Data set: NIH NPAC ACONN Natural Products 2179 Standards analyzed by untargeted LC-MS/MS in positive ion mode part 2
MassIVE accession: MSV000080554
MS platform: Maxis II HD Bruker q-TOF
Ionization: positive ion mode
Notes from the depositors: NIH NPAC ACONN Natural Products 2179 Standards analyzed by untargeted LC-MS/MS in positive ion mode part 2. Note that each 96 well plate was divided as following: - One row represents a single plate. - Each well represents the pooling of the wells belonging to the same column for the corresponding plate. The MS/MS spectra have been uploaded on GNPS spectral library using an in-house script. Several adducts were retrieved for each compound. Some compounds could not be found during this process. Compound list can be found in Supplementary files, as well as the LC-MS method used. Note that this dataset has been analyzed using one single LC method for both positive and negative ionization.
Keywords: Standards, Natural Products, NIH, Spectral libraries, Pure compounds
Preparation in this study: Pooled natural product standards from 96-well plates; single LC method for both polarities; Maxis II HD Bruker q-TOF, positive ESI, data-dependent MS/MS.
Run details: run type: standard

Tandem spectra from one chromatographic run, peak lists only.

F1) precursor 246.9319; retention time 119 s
{159.0076, 100}
{186.9277, 79}
{187.0021, 55}
{171.9045, 54}
{143.9848, 40}
{153.8946, 39}
{143.0109, 35}
{168.9915, 23}
{125.0036, 21}
{140.9969, 20}
{168.9175, 20}
{90.9047, 17}
{157.0095, 8}
{109.9790, 7}
{189.9143, 7}
{79.0218, 7}
{204.9407, 6}
{108.9161, 6}
{126.9288, 5}
{161.9979, 4}

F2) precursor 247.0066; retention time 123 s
{159.0068, 100}
{186.9295, 97}
{187.0033, 47}
{171.9030, 42}
{153.8953, 40}
{143.0108, 39}
{168.9185, 36}
{168.9904, 32}
{125.0018, 30}
{143.9833, 27}
{140.9958, 21}
{189.9165, 20}
{204.9372, 18}
{90.9057, 16}
{166.9943, 6}
{186.9798, 6}
{115.0092, 5}
{188.0031, 4}
{157.0137, 4}
{99.0020, 4}

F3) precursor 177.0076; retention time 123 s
{95.0091, 100}
{104.0142, 40}
{96.0069, 35}
{86.0038, 29}
{117.0027, 25}
{116.0058, 16}
{125.0120, 16}
{105.0120, 14}
{97.0011, 10}
{108.9952, 9}
{126.0089, 8}
{87.0004, 8}
{107.0010, 6}
{118.0023, 5}
{146.0050, 5}
{87.9907, 4}

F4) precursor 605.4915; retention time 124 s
{545.4889, 100}
{170.9586, 58}
{152.9477, 44}
{545.9936, 27}
{155.9328, 15}
{566.4878, 14}
{565.9684, 14}
{575.4904, 13}
{172.9538, 12}
{575.9907, 11}
{137.9210, 10}
{188.9675, 10}
{546.4895, 8}
{489.4833, 8}
{150.9536, 7}
{246.9194, 7}
{321.9314, 6}
{453.9454, 6}
{527.4832, 6}
{247.9371, 5}
{544.4771, 5}
{544.9900, 4}
{536.4870, 4}

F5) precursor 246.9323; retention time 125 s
{159.0075, 100}
{186.9287, 77}
{187.0030, 71}
{171.9051, 51}
{153.8942, 42}
{168.9168, 38}
{143.9843, 37}
{168.9930, 35}
{125.0023, 30}
{143.0144, 28}
{189.9165, 15}
{90.9038, 14}
{140.9986, 9}
{126.9262, 9}
{125.9734, 8}
{141.0162, 8}
{160.0111, 7}
{171.9826, 6}
{158.9819, 6}
{109.9796, 5}
{140.0636, 5}
{92.8959, 5}
{87.9051, 5}
{80.0531, 5}
{123.0051, 5}
{153.9698, 5}
{171.8707, 4}
{204.9399, 4}

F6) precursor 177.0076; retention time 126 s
{95.0095, 100}
{104.0151, 52}
{86.0030, 42}
{96.0066, 36}
{116.0061, 36}
{125.0111, 19}
{117.0051, 18}
{86.9924, 14}
{105.0124, 14}
{118.0009, 12}
{87.9948, 11}
{147.0085, 9}
{97.0042, 9}
{77.9927, 8}
{108.9921, 7}
{126.0078, 6}
{76.9975, 5}
{91.0525, 5}
{99.0079, 5}

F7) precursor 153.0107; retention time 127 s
{97.0080, 100}
{78.9958, 29}
{123.0082, 23}
{140.9804, 20}
{110.0208, 17}
{141.0167, 15}
{118.0171, 14}
{104.9955, 10}
{108.9900, 9}
{90.9772, 9}
{139.0051, 8}
{88.9910, 8}
{115.0147, 7}
{101.0163, 5}
{79.0120, 5}
{141.9880, 5}
{76.9376, 5}
{123.9755, 4}

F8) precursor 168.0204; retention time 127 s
{108.0183, 100}
{100.0017, 95}
{101.9985, 93}
{138.0192, 64}
{109.0088, 47}
{101.0029, 25}
{138.9919, 21}
{110.0082, 17}
{111.0019, 15}
{120.9817, 10}
{92.9905, 10}
{121.9864, 10}
{151.9968, 9}
{152.9725, 9}
{115.0556, 8}
{143.0048, 8}
{153.9461, 8}
{127.0093, 7}
{86.0171, 7}
{79.0210, 7}
{122.0624, 7}
{86.0045, 7}
{139.9908, 6}
{112.1356, 6}
{71.9312, 6}
{135.9258, 6}
{97.0063, 6}
{112.0109, 6}

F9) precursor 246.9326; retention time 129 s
{159.0070, 100}
{186.9302, 91}
{171.9049, 65}
{143.0123, 53}
{90.9034, 50}
{187.0028, 50}
{168.9924, 48}
{143.9834, 45}
{153.8955, 40}
{168.9216, 29}
{140.9962, 26}
{125.0024, 23}
{189.9173, 22}
{108.9140, 21}
{204.9377, 13}
{133.1035, 11}
{126.9270, 11}
{109.9773, 9}
{167.0000, 9}
{157.0114, 8}
{119.0856, 8}
{158.9748, 7}
{171.9848, 6}
{185.0045, 6}
{160.0534, 5}
{118.9102, 5}
{160.0145, 5}
{121.0287, 5}

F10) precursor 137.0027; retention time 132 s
{95.0097, 100}
{86.9933, 60}
{86.0029, 36}
{104.0146, 35}
{95.9986, 33}
{125.0122, 27}
{77.9872, 18}
{76.9993, 10}
{109.9862, 10}
{116.0042, 7}
{108.0077, 6}
{120.9629, 6}
{78.0139, 4}
{87.9760, 4}

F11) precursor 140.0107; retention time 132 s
{97.0082, 100}
{99.0061, 87}
{124.9640, 61}
{125.9723, 38}
{80.0457, 26}
{115.0147, 23}
{104.9587, 23}
{117.0197, 20}
{122.9325, 18}
{128.9936, 17}
{90.9873, 16}
{79.0196, 16}
{78.9945, 15}
{109.9775, 15}
{126.9826, 13}
{88.9915, 12}
{122.9704, 12}
{80.9906, 10}
{127.9873, 10}

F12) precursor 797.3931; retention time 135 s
{327.1601, 100}
{345.1703, 94}
{309.1502, 56}
{159.0815, 51}
{205.0868, 51}
{281.1540, 44}
{335.1856, 43}
{363.1815, 42}
{381.1927, 42}
{263.1436, 39}
{399.2038, 38}
{191.0704, 37}
{193.0880, 24}
{299.1662, 24}
{267.1376, 23}
{221.1336, 21}
{207.1389, 20}
{328.1626, 19}
{253.1606, 18}
{239.1434, 18}
{346.1743, 18}
{177.0919, 17}
{135.0826, 15}
{173.0979, 14}
{171.1177, 13}
{223.1124, 13}
{249.1276, 13}
{310.1508, 13}

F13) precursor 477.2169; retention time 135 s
{327.1630, 100}
{345.1708, 99}
{309.1492, 79}
{205.0874, 77}
{159.0819, 69}
{363.1813, 55}
{263.1442, 47}
{193.0874, 38}
{135.0812, 36}
{299.1696, 35}
{223.1129, 35}
{239.1421, 34}
{191.0712, 33}
{281.1536, 30}
{335.1802, 29}
{171.1158, 29}
{107.0897, 26}
{121.0660, 25}
{211.1120, 24}
{235.1490, 24}
{147.0802, 22}
{206.1088, 21}
{253.1629, 21}
{221.1337, 20}
{381.1937, 20}
{79.0205, 19}
{209.1354, 19}
{183.1166, 19}

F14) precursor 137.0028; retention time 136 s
{95.0089, 100}
{86.9934, 82}
{95.9994, 81}
{104.0143, 78}
{86.0040, 27}
{116.0045, 26}
{77.9871, 25}
{87.9971, 22}
{125.0121, 11}
{97.0064, 9}
{78.9867, 6}
{104.9948, 6}
{106.9993, 5}
{86.9311, 4}

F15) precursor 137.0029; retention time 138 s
{95.0091, 100}
{104.0150, 96}
{86.9926, 92}
{95.9991, 85}
{77.9872, 41}
{86.0040, 34}
{97.0034, 15}
{116.0044, 13}
{120.9637, 9}
{107.0034, 8}
{99.0060, 7}
{125.0097, 7}
{108.0123, 7}
{90.9478, 6}
{74.0116, 5}
{94.0427, 5}
{78.9864, 4}

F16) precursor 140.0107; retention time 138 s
{99.0031, 100}
{97.0050, 91}
{124.9632, 42}
{110.0036, 33}
{78.9993, 31}
{124.9946, 27}
{102.0065, 24}
{117.0163, 22}
{106.9542, 15}
{126.9584, 14}
{95.9627, 13}
{125.9736, 13}
{79.0189, 13}
{92.9873, 12}
{88.9943, 12}
{127.9904, 12}
{115.0192, 10}
{80.9960, 8}
{98.8783, 7}

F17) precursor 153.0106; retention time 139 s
{97.0077, 100}
{141.0173, 62}
{101.0151, 55}
{78.9969, 55}
{140.9796, 47}
{123.0066, 32}
{141.9868, 31}
{110.0184, 24}
{90.9772, 23}
{104.9933, 23}
{109.0109, 16}
{122.9679, 10}
{115.0171, 10}
{142.9453, 9}
{142.9931, 9}
{99.0162, 8}
{82.9831, 8}
{106.9741, 7}
{91.9895, 7}
{120.0238, 7}
{108.9934, 6}
{124.9870, 5}
{137.0212, 5}
{96.9642, 5}
{125.0865, 4}
{117.0000, 4}
{89.9017, 4}

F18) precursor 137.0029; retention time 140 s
{95.0098, 100}
{95.9990, 84}
{104.0146, 56}
{86.9925, 44}
{86.0033, 35}
{77.9883, 22}
{116.0076, 19}
{87.9932, 8}
{96.9999, 7}
{125.0133, 7}
{108.0103, 5}
{120.9685, 4}
{95.9766, 4}
{76.9921, 4}
{77.9724, 4}

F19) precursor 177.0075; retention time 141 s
{95.0096, 100}
{104.0147, 57}
{86.0032, 34}
{96.0069, 28}
{116.0065, 26}
{117.0035, 19}
{105.0142, 19}
{126.0105, 13}
{87.0029, 12}
{118.0000, 9}
{97.0051, 9}
{76.9975, 8}
{125.0120, 8}
{146.0084, 7}
{77.9900, 5}
{108.9975, 5}
{147.0072, 5}
{97.9945, 4}

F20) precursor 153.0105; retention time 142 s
{97.0079, 100}
{101.0138, 46}
{140.9798, 45}
{141.0156, 39}
{104.9949, 37}
{78.9971, 32}
{141.9903, 26}
{110.0198, 24}
{88.9936, 23}
{106.9764, 23}
{122.9685, 22}
{108.9884, 18}
{123.0105, 15}
{118.0164, 14}
{79.0216, 8}
{109.0146, 8}
{91.9515, 7}
{100.0043, 7}
{89.9047, 6}
{127.0050, 6}
{104.9597, 6}
{74.9324, 5}
{72.9174, 5}
{116.9875, 5}
{90.9789, 5}
{120.9400, 5}
{138.9982, 4}
{104.9098, 4}

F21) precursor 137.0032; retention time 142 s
{95.0090, 100}
{86.9928, 64}
{104.0142, 41}
{95.9987, 38}
{86.0049, 23}
{77.9879, 22}
{116.0072, 13}
{97.0032, 11}
{125.0118, 8}
{99.0043, 7}
{120.9692, 6}
{80.0127, 4}

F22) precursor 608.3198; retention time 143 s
{608.3227, 100}
{134.0974, 53}
{273.1237, 8}
{135.0995, 7}
{291.1324, 5}
{185.1053, 5}
{447.2335, 4}
{259.1509, 3}
{130.0989, 3}
{318.1932, 3}
{70.0640, 3}
{287.1551, 3}
{549.2600, 2}

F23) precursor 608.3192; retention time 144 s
{608.3237, 100}
{134.0971, 76}
{291.1349, 9}
{273.1261, 9}
{447.2317, 5}
{112.0879, 5}
{287.1541, 5}
{215.1127, 4}
{185.1062, 4}
{135.1021, 4}
{530.1837, 4}
{270.1250, 4}
{163.0465, 3}
{166.9978, 3}
{132.0822, 3}
{416.0695, 3}
{309.1503, 3}
{157.1043, 3}

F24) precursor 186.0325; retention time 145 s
{169.0072, 100}
{128.0032, 49}
{125.9876, 31}
{139.0069, 31}
{143.0269, 23}
{186.0322, 19}
{105.0449, 18}
{108.0586, 13}
{78.0451, 11}
{129.0127, 9}
{77.0387, 7}
{92.0272, 7}
{155.9573, 5}
{111.0011, 4}
{125.0034, 4}

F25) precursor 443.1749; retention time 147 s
{79.0201, 100}
{365.1616, 41}
{255.1358, 13}
{311.1699, 9}
{251.1452, 9}
{265.1254, 8}
{347.1463, 8}
{147.0446, 7}
{237.1279, 7}
{329.1774, 7}
{329.1391, 7}
{125.0610, 6}
{269.1558, 6}
{187.1112, 6}
{311.1367, 6}
{240.1151, 5}
{135.0806, 5}
{283.1391, 5}
{328.0935, 5}
{301.1426, 5}
{239.1453, 5}
{105.0697, 4}
{209.1282, 4}
{81.0183, 4}
{119.0864, 4}

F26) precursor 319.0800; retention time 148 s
{259.0751, 100}
{162.9749, 87}
{180.9843, 72}
{134.9799, 68}
{84.9597, 68}
{198.9951, 56}
{152.9893, 50}
{289.0774, 35}
{171.0003, 29}
{210.0644, 29}
{79.0195, 26}
{209.1006, 22}
{250.0719, 20}
{280.0777, 19}
{143.0876, 18}
{225.1299, 18}
{102.9740, 17}
{180.0656, 16}
{240.9907, 15}
{169.1040, 14}
{152.9704, 13}
{239.1413, 13}
{116.9677, 13}
{199.0309, 12}
{147.0601, 12}
{181.0993, 12}
{231.0532, 12}
{159.0289, 11}

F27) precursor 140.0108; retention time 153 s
{97.0073, 100}
{99.0031, 92}
{101.9927, 33}
{98.9537, 26}
{125.9761, 24}
{88.9995, 22}
{94.9711, 19}
{119.0137, 17}
{124.9634, 16}
{110.0100, 15}
{79.9787, 14}
{89.9896, 13}
{122.9678, 13}
{78.9963, 13}
{110.0409, 13}
{122.0177, 12}
{127.9501, 9}
{125.9562, 6}

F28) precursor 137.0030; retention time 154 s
{86.9931, 100}
{95.0097, 94}
{95.9988, 91}
{104.0148, 67}
{86.0041, 46}
{77.9875, 45}
{125.0135, 24}
{116.0066, 17}
{94.9895, 9}
{87.9970, 8}
{69.9833, 6}
{97.0022, 5}
{87.9304, 5}

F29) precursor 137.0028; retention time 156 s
{95.0096, 100}
{86.9927, 87}
{95.9999, 78}
{104.0150, 48}
{86.0026, 42}
{77.9866, 34}
{76.9992, 11}
{87.9983, 10}
{116.0086, 9}
{108.0122, 7}
{87.9304, 6}
{125.0104, 6}
{92.0473, 6}
{97.0029, 5}
{91.9751, 5}
{102.9521, 5}
{94.0192, 4}

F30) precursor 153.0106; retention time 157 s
{97.0070, 100}
{123.0081, 38}
{78.9956, 31}
{141.0168, 24}
{141.9883, 21}
{110.0251, 13}
{104.9949, 11}
{118.0165, 9}
{108.9908, 9}
{140.9816, 8}
{80.0085, 7}
{139.9317, 6}
{109.0133, 6}
{88.9524, 6}
{116.9102, 6}
{72.9363, 6}
{139.0014, 6}
{143.9702, 6}
{79.0232, 5}
{126.9722, 5}
{100.9959, 5}
{122.9709, 5}
{91.9563, 5}
{104.9479, 4}
{118.9736, 4}
{127.9712, 4}

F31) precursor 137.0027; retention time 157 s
{86.9929, 100}
{95.9992, 87}
{95.0092, 74}
{104.0154, 70}
{97.0040, 29}
{116.0064, 29}
{86.0030, 28}
{77.9880, 27}
{76.9961, 16}
{99.0051, 14}
{125.0109, 10}
{116.9898, 7}
{87.9988, 6}
{107.0009, 6}
{69.9865, 5}
{106.0114, 5}
{120.9613, 5}
{76.9284, 4}

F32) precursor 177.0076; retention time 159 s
{95.0096, 100}
{104.0147, 44}
{96.0063, 26}
{86.0043, 25}
{105.0128, 19}
{116.0062, 13}
{86.9953, 12}
{117.0054, 10}
{125.0119, 9}
{97.0038, 7}
{126.0096, 7}
{87.9962, 6}
{147.0076, 6}
{108.9954, 5}

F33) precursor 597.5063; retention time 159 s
{528.5000, 100}
{519.4934, 20}
{528.9997, 20}
{136.9782, 13}
{545.9602, 11}
{537.4940, 11}
{152.9470, 9}
{498.4955, 8}
{507.5024, 7}
{321.9304, 7}
{154.9836, 7}
{172.9912, 6}
{178.0130, 6}
{261.0943, 6}
{279.0703, 5}
{341.1621, 5}
{252.0759, 5}
{545.4823, 5}
{565.9687, 5}
{442.4903, 5}
{247.9303, 4}
{249.0916, 4}
{189.1032, 4}

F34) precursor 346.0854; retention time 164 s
{293.0665, 100}
{167.0738, 66}
{79.0208, 66}
{245.0328, 59}
{186.0461, 56}
{258.0357, 52}
{160.0324, 44}
{139.0363, 42}
{238.0683, 41}
{195.0521, 40}
{127.0059, 39}
{169.0357, 38}
{311.0863, 33}
{145.0145, 31}
{183.0675, 27}
{227.0285, 27}
{123.0420, 26}
{95.0518, 25}
{240.0349, 21}
{275.0591, 19}
{162.9703, 19}
{163.0282, 19}
{269.2953, 19}
{229.2919, 17}
{277.0736, 17}
{125.0099, 14}
{204.0046, 14}
{162.0673, 14}

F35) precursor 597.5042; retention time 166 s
{528.5020, 100}
{519.4946, 27}
{136.9757, 23}
{170.9583, 20}
{537.4959, 15}
{565.9698, 14}
{192.9606, 12}
{186.9939, 11}
{451.4917, 10}
{152.9437, 10}
{154.9861, 8}
{529.0056, 7}
{507.5252, 6}
{442.4964, 6}
{249.0045, 6}
{176.1969, 6}
{270.9851, 6}
{519.7601, 6}
{545.9891, 6}
{424.4829, 5}
{525.9422, 5}
{321.9295, 5}
{153.0656, 5}
{482.9900, 5}
{313.0977, 5}
{481.9953, 5}
{268.8445, 5}
{291.0025, 5}

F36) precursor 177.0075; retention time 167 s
{95.0091, 100}
{104.0143, 38}
{116.0066, 28}
{117.0043, 24}
{86.0032, 22}
{96.0061, 18}
{125.0117, 11}
{87.9979, 9}
{117.9992, 9}
{97.0037, 9}
{86.9961, 9}
{105.0126, 9}
{108.9951, 7}
{146.0078, 7}
{126.0091, 6}
{106.0142, 6}
{107.9968, 5}
{147.0077, 5}

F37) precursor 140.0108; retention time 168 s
{99.0025, 100}
{97.0074, 97}
{88.9937, 86}
{124.9620, 71}
{78.9943, 68}
{101.9928, 63}
{125.9714, 59}
{99.9828, 43}
{83.0919, 39}
{102.9969, 37}
{80.9915, 36}
{106.9588, 32}
{122.9874, 32}
{108.9709, 32}
{113.0180, 30}
{125.0000, 28}
{104.9691, 27}
{110.0094, 26}
{120.9564, 19}
{127.9874, 18}

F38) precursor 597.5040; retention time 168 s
{528.4966, 100}
{519.4953, 29}
{529.0034, 22}
{537.4981, 17}
{172.9971, 15}
{507.5142, 11}
{319.9373, 11}
{136.9766, 9}
{442.4886, 8}
{170.9591, 8}
{520.0060, 8}
{472.0510, 8}
{519.9270, 7}
{321.9155, 6}
{538.0116, 6}
{329.9783, 5}
{472.4869, 5}
{533.5228, 5}
{175.9922, 5}
{125.0161, 5}
{519.6974, 5}
{529.4957, 5}
{214.9889, 5}
{212.9129, 4}

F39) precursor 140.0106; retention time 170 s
{78.9952, 100}
{99.0047, 59}
{101.9962, 57}
{97.0068, 54}
{80.9925, 41}
{126.9569, 34}
{95.8566, 29}
{124.9617, 25}
{88.9939, 22}
{124.9844, 20}
{109.9722, 20}
{103.9837, 19}
{110.0045, 19}
{125.0069, 18}
{106.9652, 17}
{128.9977, 16}
{104.9760, 13}

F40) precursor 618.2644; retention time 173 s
{557.1078, 100}
{279.0379, 36}
{558.1130, 27}
{439.3570, 26}
{255.0376, 20}
{205.1955, 17}
{189.1649, 17}
{219.0057, 16}
{237.0257, 15}
{335.0273, 13}
{539.0881, 13}
{261.1850, 12}
{158.9957, 10}
{557.0124, 10}
{177.0100, 10}
{270.0463, 9}
{215.1806, 9}
{109.1013, 8}
{319.0424, 8}
{247.1724, 8}
{137.1326, 8}
{121.1031, 7}
{116.9846, 7}
{107.0839, 7}
{201.1622, 7}
{123.1193, 7}
{147.1162, 7}
{149.1372, 6}

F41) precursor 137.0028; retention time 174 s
{86.9928, 100}
{95.9991, 80}
{95.0081, 79}
{86.0040, 54}
{77.9874, 43}
{104.0154, 25}
{116.0088, 17}
{97.0059, 15}
{77.0018, 12}
{102.9524, 9}
{109.9911, 9}
{78.0142, 7}
{90.9265, 6}
{101.0400, 5}
{104.0936, 5}
{99.0064, 5}
{90.0025, 4}
{76.9708, 4}
{77.9083, 4}

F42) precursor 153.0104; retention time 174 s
{78.9975, 100}
{141.0177, 90}
{110.0195, 78}
{97.0052, 66}
{90.9490, 63}
{104.9936, 60}
{101.0154, 50}
{140.9813, 48}
{120.9418, 44}
{137.9283, 36}
{74.9268, 35}
{143.0025, 34}
{116.9078, 28}
{79.0212, 27}
{108.9588, 26}
{114.0063, 24}
{115.0185, 21}
{122.9957, 19}
{118.0186, 18}
{118.9283, 18}
{125.9569, 17}
{122.9693, 15}
{92.9431, 15}
{123.9800, 15}
{88.9910, 15}
{113.9617, 14}
{143.9659, 13}
{90.9028, 11}

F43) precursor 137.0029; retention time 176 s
{95.0093, 100}
{95.9986, 76}
{86.9934, 56}
{104.0154, 48}
{86.0035, 43}
{116.0067, 25}
{97.0040, 11}
{77.9886, 11}
{76.9978, 6}
{103.9949, 6}
{125.0106, 5}
{108.0099, 5}
{109.9797, 5}
{94.9660, 4}
{99.0053, 4}
{78.9891, 4}
{120.9657, 4}

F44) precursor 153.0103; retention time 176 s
{97.0081, 100}
{78.9957, 62}
{141.0178, 39}
{109.0147, 24}
{104.9932, 23}
{137.9360, 21}
{118.0162, 20}
{110.0199, 20}
{90.9816, 19}
{72.9373, 17}
{140.9805, 16}
{132.0145, 15}
{120.0220, 15}
{74.9197, 14}
{123.0044, 10}
{141.9833, 9}
{90.9457, 9}
{108.0457, 9}
{122.9702, 8}
{125.9475, 8}
{94.9561, 8}
{108.9880, 8}
{150.9495, 8}
{141.9585, 8}
{117.9130, 7}
{139.0060, 7}
{88.9879, 6}
{137.9090, 5}

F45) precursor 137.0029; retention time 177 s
{95.0097, 100}
{95.9993, 73}
{86.9936, 65}
{77.9877, 36}
{104.0135, 32}
{86.0032, 27}
{116.0058, 20}
{125.0112, 9}
{99.0063, 5}
{96.9964, 5}
{88.0007, 4}
{80.0164, 4}

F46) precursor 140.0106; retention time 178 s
{97.0075, 100}
{99.0025, 74}
{80.9918, 31}
{110.0116, 26}
{98.0061, 21}
{119.0120, 19}
{127.9902, 19}
{90.9889, 17}
{81.9588, 16}
{126.9899, 15}
{101.9929, 14}
{106.9896, 14}
{115.0173, 9}
{111.0619, 8}
{120.9911, 8}
{136.9581, 6}
{96.0788, 6}

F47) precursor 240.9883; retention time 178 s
{84.9590, 100}
{102.9709, 28}
{180.9827, 24}
{162.9756, 19}
{198.9969, 17}
{134.9752, 14}
{85.9643, 10}
{140.0061, 9}
{179.9683, 6}
{88.9260, 5}
{84.0149, 5}
{184.9805, 5}
{162.0138, 4}
{198.9206, 4}
{105.0431, 4}

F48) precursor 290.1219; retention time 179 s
{116.9863, 100}
{195.0007, 80}
{98.9767, 63}
{176.9929, 53}
{152.9895, 51}
{150.0284, 48}
{207.0007, 38}
{230.9935, 33}
{81.0707, 33}
{110.9747, 31}
{134.9824, 31}
{134.9951, 31}
{149.1337, 29}
{79.0193, 24}
{147.1195, 24}
{103.0561, 22}
{145.0154, 22}
{166.9659, 21}
{203.1796, 21}
{96.0118, 20}
{209.0172, 19}
{141.0219, 18}
{188.9898, 18}
{127.0305, 18}
{135.1179, 18}
{170.9440, 17}
{119.0155, 16}
{119.0849, 16}

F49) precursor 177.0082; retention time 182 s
{95.0098, 100}
{104.0146, 61}
{86.0032, 35}
{116.0064, 31}
{96.0056, 23}
{118.0007, 18}
{117.0040, 13}
{105.0140, 12}
{125.0125, 12}
{147.0058, 11}
{86.9922, 11}
{76.9991, 10}
{97.0031, 10}
{108.9967, 9}
{126.0102, 8}
{107.0004, 6}
{87.9991, 6}
{97.9994, 4}
{77.9913, 4}

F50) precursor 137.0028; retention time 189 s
{95.0094, 100}
{95.9987, 66}
{86.9929, 57}
{104.0134, 31}
{77.9877, 25}
{86.0035, 15}
{116.0068, 13}
{87.9975, 8}
{97.0029, 8}
{107.0016, 8}
{76.9979, 7}
{108.0114, 7}
{78.9821, 6}
{125.0121, 6}
{79.0215, 5}

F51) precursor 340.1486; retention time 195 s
{175.0282, 100}
{313.1725, 82}
{161.0122, 76}
{147.1193, 76}
{98.9746, 71}
{119.0852, 65}
{203.0217, 64}
{253.1302, 63}
{83.0494, 52}
{262.1402, 48}
{134.9804, 42}
{301.1444, 42}
{84.9581, 39}
{116.9855, 39}
{107.0841, 38}
{295.1597, 38}
{331.1831, 37}
{124.9932, 34}
{221.0348, 32}
{163.0253, 31}
{145.0147, 30}
{121.1005, 29}
{143.0019, 28}
{105.0702, 27}
{271.1225, 27}
{203.1769, 27}
{303.0707, 25}
{277.0411, 25}
